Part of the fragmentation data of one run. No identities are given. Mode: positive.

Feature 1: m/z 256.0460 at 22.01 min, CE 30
Mass | Int.
194.009 | 999
88.075 | 672

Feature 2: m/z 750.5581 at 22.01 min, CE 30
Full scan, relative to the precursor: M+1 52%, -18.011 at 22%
Mass | Int.
88.112 | 999

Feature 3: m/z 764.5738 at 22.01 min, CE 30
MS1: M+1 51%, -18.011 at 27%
Mass | Int.
102.127 | 999

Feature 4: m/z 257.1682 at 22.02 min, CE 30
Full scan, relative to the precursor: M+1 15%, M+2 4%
Mass | Int.
257.168 | 999
146.497 | 75
67.569 | 75

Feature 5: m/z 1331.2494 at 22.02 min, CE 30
Mass | Int.
1105.650 | 719
161.131 | 725
149.133 | 999
147.117 | 790

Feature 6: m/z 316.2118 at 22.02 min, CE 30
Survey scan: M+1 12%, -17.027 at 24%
Mass | Int.
316.214 | 999
158.194 | 707
63.345 | 647
59.417 | 672

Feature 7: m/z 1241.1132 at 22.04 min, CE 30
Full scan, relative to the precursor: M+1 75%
Mass | Int.
684.465 | 739
577.517 | 999
306.812 | 685
296.673 | 803
252.751 | 732
201.165 | 719

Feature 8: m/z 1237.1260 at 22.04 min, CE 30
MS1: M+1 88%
Mass | Int.
488.850 | 999
340.027 | 779
184.634 | 868
171.051 | 898
134.487 | 772

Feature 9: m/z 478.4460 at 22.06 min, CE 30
Mass | Int.
88.112 | 999

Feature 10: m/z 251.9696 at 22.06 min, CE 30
Mass | Int.
118.123 | 162
102.128 | 999
88.112 | 172
85.068 | 132

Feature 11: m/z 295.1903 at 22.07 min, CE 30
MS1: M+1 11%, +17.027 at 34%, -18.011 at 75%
Mass | Int.
268.545 | 999
206.114 | 936
157.835 | 839
148.498 | 945

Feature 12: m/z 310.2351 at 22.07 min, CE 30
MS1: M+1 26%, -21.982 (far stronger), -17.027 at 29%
Mass | Int.
310.238 | 999
268.062 | 553
251.857 | 594
201.617 | 613
171.650 | 589
79.723 | 620
75.633 | 568
73.649 | 546
72.416 | 760
53.482 | 668

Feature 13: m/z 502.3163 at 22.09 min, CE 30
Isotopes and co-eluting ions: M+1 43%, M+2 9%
Mass | Int.
343.162 | 190
261.151 | 229
199.146 | 161
196.164 | 167
88.112 | 999

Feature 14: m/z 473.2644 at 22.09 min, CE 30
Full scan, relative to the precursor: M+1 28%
Mass | Int.
446.584 | 292
152.533 | 286
116.353 | 273
102.127 | 417
59.060 | 999
54.972 | 260
53.325 | 296
51.634 | 274

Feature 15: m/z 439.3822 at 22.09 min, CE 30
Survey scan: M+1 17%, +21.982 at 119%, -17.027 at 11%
Mass | Int.
232.905 | 615
133.085 | 999
96.106 | 502
81.099 | 495
50.080 | 534

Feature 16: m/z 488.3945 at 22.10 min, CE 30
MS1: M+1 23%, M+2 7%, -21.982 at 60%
Mass | Int.
163.112 | 524
132.583 | 458
96.725 | 522
88.112 | 999
74.096 | 660
63.377 | 489

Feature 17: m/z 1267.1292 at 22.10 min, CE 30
Mass | Int.
1258.819 | 846
603.537 | 999
472.110 | 792
149.133 | 775

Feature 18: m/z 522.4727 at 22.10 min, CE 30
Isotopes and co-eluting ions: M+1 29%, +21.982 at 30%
Mass | Int.
491.037 | 520
121.963 | 693
88.112 | 999
85.005 | 557
84.979 | 585

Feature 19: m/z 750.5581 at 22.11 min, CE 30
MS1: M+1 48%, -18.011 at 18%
Mass | Int.
88.112 | 999

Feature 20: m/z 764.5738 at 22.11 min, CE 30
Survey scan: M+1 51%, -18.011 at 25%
Mass | Int.
102.127 | 999

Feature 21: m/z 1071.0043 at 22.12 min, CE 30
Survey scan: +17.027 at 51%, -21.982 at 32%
Mass | Int.
927.396 | 999
611.324 | 853
184.475 | 899
112.494 | 897

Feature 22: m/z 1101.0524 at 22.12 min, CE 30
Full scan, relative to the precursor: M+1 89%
Mass | Int.
501.709 | 838
398.535 | 977
236.316 | 866
150.777 | 960
149.957 | 999
118.376 | 939

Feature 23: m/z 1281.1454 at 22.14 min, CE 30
Mass | Int.
330.190 | 960
233.679 | 982
228.280 | 999

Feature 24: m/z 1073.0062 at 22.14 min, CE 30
Mass | Int.
930.240 | 999
316.061 | 967
226.489 | 831
194.138 | 955

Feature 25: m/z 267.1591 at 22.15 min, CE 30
Mass | Int.
158.574 | 829
108.595 | 776
101.765 | 719
98.890 | 999
82.611 | 903
80.514 | 767
75.406 | 775
68.415 | 916

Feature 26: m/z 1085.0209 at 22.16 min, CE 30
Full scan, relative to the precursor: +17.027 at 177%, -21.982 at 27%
Mass | Int.
246.318 | 947
127.534 | 999

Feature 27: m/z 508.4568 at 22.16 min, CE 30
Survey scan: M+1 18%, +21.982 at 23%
Mass | Int.
371.313 | 420
248.626 | 366
159.460 | 342
102.127 | 353
95.574 | 379
88.112 | 999
84.633 | 431
73.341 | 331
70.380 | 364

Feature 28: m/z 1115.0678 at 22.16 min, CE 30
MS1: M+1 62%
Mass | Int.
779.836 | 881
442.400 | 899
198.786 | 999
151.038 | 825

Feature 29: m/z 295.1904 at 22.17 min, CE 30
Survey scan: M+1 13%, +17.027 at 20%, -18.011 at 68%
Mass | Int.
276.866 | 874
140.224 | 997
85.265 | 999
63.504 | 952

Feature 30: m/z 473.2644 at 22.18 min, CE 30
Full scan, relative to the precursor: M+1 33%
Mass | Int.
388.863 | 304
195.984 | 338
118.402 | 275
114.337 | 314
101.451 | 266
77.167 | 281
75.535 | 274
59.060 | 999
54.467 | 301
51.817 | 276

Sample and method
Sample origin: Caenorhabditis elegans
Mass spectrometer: Thermo Orbitrap ID-X Tribrid
Run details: genotype: osm-8(dr170) ptr-23(dr180) double mutant; method: positive mode lipidomics, C18; time: day 1 adult; material: whole worms (day 1 adults); medium: NGM plates with OP50, 51 mM NaCl; sample source: C.Elegans tissue
Title: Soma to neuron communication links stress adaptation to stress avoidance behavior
